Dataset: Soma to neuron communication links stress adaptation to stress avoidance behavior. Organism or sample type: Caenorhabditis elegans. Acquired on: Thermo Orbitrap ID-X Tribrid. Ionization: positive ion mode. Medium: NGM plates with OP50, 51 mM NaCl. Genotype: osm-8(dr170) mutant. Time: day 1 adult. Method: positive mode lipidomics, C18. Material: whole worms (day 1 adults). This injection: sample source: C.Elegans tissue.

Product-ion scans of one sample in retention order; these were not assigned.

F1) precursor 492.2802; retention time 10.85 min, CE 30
60.609, int 42
84.875, int 46
102.127, int 100
120.275, int 48
261.331, int 54
335.712, int 49

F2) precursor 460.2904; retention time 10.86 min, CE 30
50.004, int 31
88.112, int 72
103.986, int 30
119.086, int 36
159.065, int 100
383.314, int 52

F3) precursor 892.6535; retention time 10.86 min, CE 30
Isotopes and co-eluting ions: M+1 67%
102.889, int 6
132.424, int 6
159.705, int 6
184.073, int 100
232.336, int 8
771.023, int 6

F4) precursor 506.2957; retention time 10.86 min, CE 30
59.061, int 53
70.481, int 41
88.112, int 100
215.959, int 39
283.498, int 52

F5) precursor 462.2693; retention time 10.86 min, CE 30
59.060, int 41
88.112, int 100
102.127, int 46
121.026, int 35
123.116, int 35
250.008, int 41
427.855, int 47

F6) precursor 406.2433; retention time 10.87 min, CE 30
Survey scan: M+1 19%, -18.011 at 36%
88.112, int 100
97.065, int 55
141.822, int 43
282.240, int 42

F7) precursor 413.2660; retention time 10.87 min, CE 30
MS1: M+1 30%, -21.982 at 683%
53.874, int 15
54.071, int 14
199.618, int 16
200.612, int 16
301.142, int 30
413.269, int 100

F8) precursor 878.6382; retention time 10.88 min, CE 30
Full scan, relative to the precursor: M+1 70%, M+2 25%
97.123, int 4
139.844, int 5
168.125, int 5
184.073, int 100

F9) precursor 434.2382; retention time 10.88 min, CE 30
88.112, int 100
101.060, int 48
165.975, int 42
206.827, int 41
221.227, int 36
399.890, int 34

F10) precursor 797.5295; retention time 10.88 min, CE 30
86.096, int 4
184.073, int 100
185.077, int 11

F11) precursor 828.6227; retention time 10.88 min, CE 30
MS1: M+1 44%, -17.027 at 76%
184.073, int 100
240.173, int 10

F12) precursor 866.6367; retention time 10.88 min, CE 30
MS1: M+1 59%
101.441, int 8
110.272, int 7
121.780, int 8
184.073, int 100
300.775, int 7
739.659, int 8

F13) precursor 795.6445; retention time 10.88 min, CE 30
146.117, int 3
184.073, int 100

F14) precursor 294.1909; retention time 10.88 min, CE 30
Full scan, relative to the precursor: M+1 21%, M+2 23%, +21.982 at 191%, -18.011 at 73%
60.403, int 100
129.235, int 87
204.399, int 95
287.638, int 95

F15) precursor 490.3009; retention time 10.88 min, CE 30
55.046, int 30
88.112, int 100
101.051, int 36
115.075, int 34
152.834, int 34
175.146, int 33
186.115, int 31
194.043, int 31
259.270, int 29
464.476, int 33

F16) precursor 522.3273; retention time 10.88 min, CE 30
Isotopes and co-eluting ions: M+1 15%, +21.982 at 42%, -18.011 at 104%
56.050, int 91
141.123, int 83
230.734, int 82
279.917, int 100

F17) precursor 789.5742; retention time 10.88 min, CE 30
117.927, int 40
184.074, int 100
341.178, int 53
380.951, int 37
431.050, int 42
492.819, int 46
603.538, int 86
750.244, int 45

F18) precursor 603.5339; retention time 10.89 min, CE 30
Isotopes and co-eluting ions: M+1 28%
69.070, int 30
81.070, int 43
95.085, int 39
97.101, int 31
109.102, int 26
135.116, int 29
401.228, int 20
603.538, int 100

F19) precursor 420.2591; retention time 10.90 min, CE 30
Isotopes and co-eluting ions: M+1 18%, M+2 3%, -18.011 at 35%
52.425, int 64
58.295, int 66
59.060, int 100
109.688, int 68
267.961, int 70
323.144, int 69
327.600, int 80

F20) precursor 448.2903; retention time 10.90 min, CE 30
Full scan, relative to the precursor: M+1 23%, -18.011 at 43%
59.060, int 29
88.112, int 100
97.064, int 30
113.906, int 21

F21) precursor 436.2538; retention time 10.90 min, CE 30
51.997, int 9
71.085, int 19
149.023, int 100
167.034, int 18

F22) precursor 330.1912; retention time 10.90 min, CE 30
60.028, int 72
88.112, int 100
150.830, int 80
169.086, int 92
195.092, int 71

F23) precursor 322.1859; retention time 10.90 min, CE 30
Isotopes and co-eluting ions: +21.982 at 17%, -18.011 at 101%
76.386, int 80
84.520, int 84
86.701, int 90
88.556, int 82
90.727, int 90
105.578, int 86
105.936, int 89
120.156, int 92
161.791, int 80
183.193, int 100
207.317, int 84
225.620, int 89
251.344, int 89

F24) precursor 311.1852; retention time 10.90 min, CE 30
54.625, int 100
64.142, int 97
78.170, int 86
187.283, int 99

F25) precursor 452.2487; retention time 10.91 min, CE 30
99.120, int 87
133.087, int 99
210.061, int 100
296.831, int 90

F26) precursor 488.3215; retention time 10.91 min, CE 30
83.888, int 51
88.112, int 100
255.127, int 48
335.047, int 51

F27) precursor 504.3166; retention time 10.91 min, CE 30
59.692, int 53
87.360, int 51
88.112, int 100
105.347, int 47
127.590, int 56
340.321, int 70
395.674, int 47

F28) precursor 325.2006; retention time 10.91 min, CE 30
51.528, int 72
59.040, int 93
87.351, int 78
113.477, int 68
123.080, int 100
125.282, int 75
239.847, int 68

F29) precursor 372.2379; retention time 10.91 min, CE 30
66.567, int 35
81.719, int 36
82.248, int 37
88.112, int 100
106.221, int 36
111.310, int 41
231.052, int 37

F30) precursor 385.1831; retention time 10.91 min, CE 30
70.885, int 49
87.090, int 56
88.112, int 65
93.100, int 51
97.065, int 62
109.065, int 100
198.017, int 59
250.910, int 61

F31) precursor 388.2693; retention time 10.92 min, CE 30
67.543, int 21
73.502, int 23
88.112, int 100
89.680, int 19
155.364, int 19

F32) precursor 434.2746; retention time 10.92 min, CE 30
59.060, int 60
67.928, int 40
88.112, int 100
99.955, int 42

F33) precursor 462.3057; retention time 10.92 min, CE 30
83.971, int 38
88.112, int 100
99.044, int 59
102.128, int 73
214.756, int 39
406.417, int 40

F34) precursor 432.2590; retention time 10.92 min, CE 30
59.060, int 52
88.112, int 100
94.116, int 27
109.111, int 29
245.807, int 26
301.103, int 37

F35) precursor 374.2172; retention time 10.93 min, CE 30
53.000, int 50
59.981, int 62
88.112, int 100
97.065, int 87
112.925, int 58
219.023, int 56

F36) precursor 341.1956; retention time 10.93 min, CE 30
58.040, int 93
60.977, int 99
70.059, int 84
75.001, int 83
77.939, int 100
81.114, int 76
92.059, int 85
92.961, int 79
99.949, int 75
110.882, int 74
123.081, int 76
145.822, int 85
162.967, int 89
165.895, int 76
190.854, int 85
209.078, int 100
218.834, int 81
219.160, int 80
283.214, int 94
288.992, int 95
290.844, int 81
325.826, int 83

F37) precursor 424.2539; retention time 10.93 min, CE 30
123.861, int 66
133.087, int 100
261.824, int 67
391.345, int 73

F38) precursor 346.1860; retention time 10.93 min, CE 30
88.112, int 100
168.916, int 79
170.086, int 90
231.799, int 80
252.717, int 77
305.354, int 88

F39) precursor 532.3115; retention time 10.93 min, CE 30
59.060, int 100
60.043, int 66
88.112, int 93
97.100, int 67
183.223, int 51
344.081, int 54
374.293, int 52

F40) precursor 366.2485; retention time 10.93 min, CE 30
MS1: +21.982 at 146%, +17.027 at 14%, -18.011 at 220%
113.860, int 100
284.297, int 95

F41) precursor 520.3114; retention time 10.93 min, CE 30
88.112, int 100
89.922, int 59
106.955, int 64
123.079, int 65
271.940, int 66
322.025, int 61
502.670, int 71

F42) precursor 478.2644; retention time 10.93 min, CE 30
88.112, int 100
157.025, int 13
233.237, int 15
377.972, int 16

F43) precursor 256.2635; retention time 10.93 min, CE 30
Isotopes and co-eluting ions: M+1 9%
94.718, int 14
97.231, int 13
98.678, int 13
105.402, int 14
111.080, int 17
189.562, int 15
256.263, int 100

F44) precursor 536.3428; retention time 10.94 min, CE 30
59.060, int 100
59.110, int 64
91.224, int 57
97.064, int 84
111.716, int 63
118.859, int 56

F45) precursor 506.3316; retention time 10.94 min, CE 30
59.060, int 42
67.923, int 33
88.112, int 100
180.915, int 32
261.871, int 36
319.838, int 34

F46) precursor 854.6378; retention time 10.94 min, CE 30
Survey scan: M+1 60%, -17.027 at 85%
184.073, int 100
318.708, int 13
469.710, int 15

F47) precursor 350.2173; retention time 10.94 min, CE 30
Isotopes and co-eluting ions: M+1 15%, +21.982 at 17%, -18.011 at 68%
62.014, int 94
66.215, int 95
66.752, int 88
96.054, int 100
106.808, int 91
115.338, int 93

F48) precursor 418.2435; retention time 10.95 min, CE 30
53.374, int 52
56.165, int 50
59.060, int 54
62.347, int 52
65.210, int 47
88.112, int 100
111.044, int 54
127.748, int 59

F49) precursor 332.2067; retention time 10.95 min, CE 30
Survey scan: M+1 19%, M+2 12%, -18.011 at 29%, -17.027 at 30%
88.112, int 100
101.059, int 74
105.140, int 73
207.932, int 79

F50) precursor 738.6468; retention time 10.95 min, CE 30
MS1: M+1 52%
86.096, int 5
184.073, int 100

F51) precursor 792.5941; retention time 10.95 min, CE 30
86.096, int 7
146.982, int 30
184.073, int 100
231.769, int 3
587.502, int 8
603.538, int 8
609.484, int 28
733.484, int 9

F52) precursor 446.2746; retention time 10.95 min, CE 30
67.364, int 34
88.112, int 100
91.399, int 34
93.729, int 33
131.441, int 32
162.804, int 34
175.767, int 38

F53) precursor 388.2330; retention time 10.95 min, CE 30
59.060, int 29
81.960, int 27
88.112, int 100
260.780, int 26
335.120, int 30

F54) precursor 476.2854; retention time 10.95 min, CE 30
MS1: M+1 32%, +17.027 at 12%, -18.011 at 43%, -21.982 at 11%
51.293, int 100
111.522, int 84
151.610, int 81
447.188, int 89

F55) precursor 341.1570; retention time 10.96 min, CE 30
76.107, int 68
80.990, int 71
89.025, int 75
119.905, int 86
122.941, int 72
175.003, int 89
312.106, int 69
341.153, int 100

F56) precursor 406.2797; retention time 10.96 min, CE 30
74.076, int 75
76.942, int 74
88.112, int 100
115.075, int 76

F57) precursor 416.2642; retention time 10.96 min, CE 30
88.112, int 100
133.955, int 35
201.059, int 40
272.943, int 36

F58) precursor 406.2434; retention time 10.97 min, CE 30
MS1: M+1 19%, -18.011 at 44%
88.112, int 85
97.065, int 100
183.229, int 69
184.873, int 72
189.181, int 73
189.207, int 75
368.202, int 76

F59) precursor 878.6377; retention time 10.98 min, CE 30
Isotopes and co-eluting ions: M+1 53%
184.052, int 3
184.073, int 100
820.587, int 4

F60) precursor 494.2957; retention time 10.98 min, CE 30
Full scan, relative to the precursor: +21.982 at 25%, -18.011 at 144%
53.510, int 64
59.060, int 81
99.044, int 100
270.929, int 60

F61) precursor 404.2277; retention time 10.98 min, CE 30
88.112, int 100
97.064, int 77
132.899, int 69
154.139, int 67
256.942, int 63

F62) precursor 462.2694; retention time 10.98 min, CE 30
59.060, int 55
59.918, int 60
76.972, int 61
88.112, int 100
103.909, int 55
153.974, int 57

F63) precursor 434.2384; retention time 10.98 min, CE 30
51.051, int 59
53.053, int 50
88.112, int 100
97.065, int 60
111.990, int 61
220.087, int 61
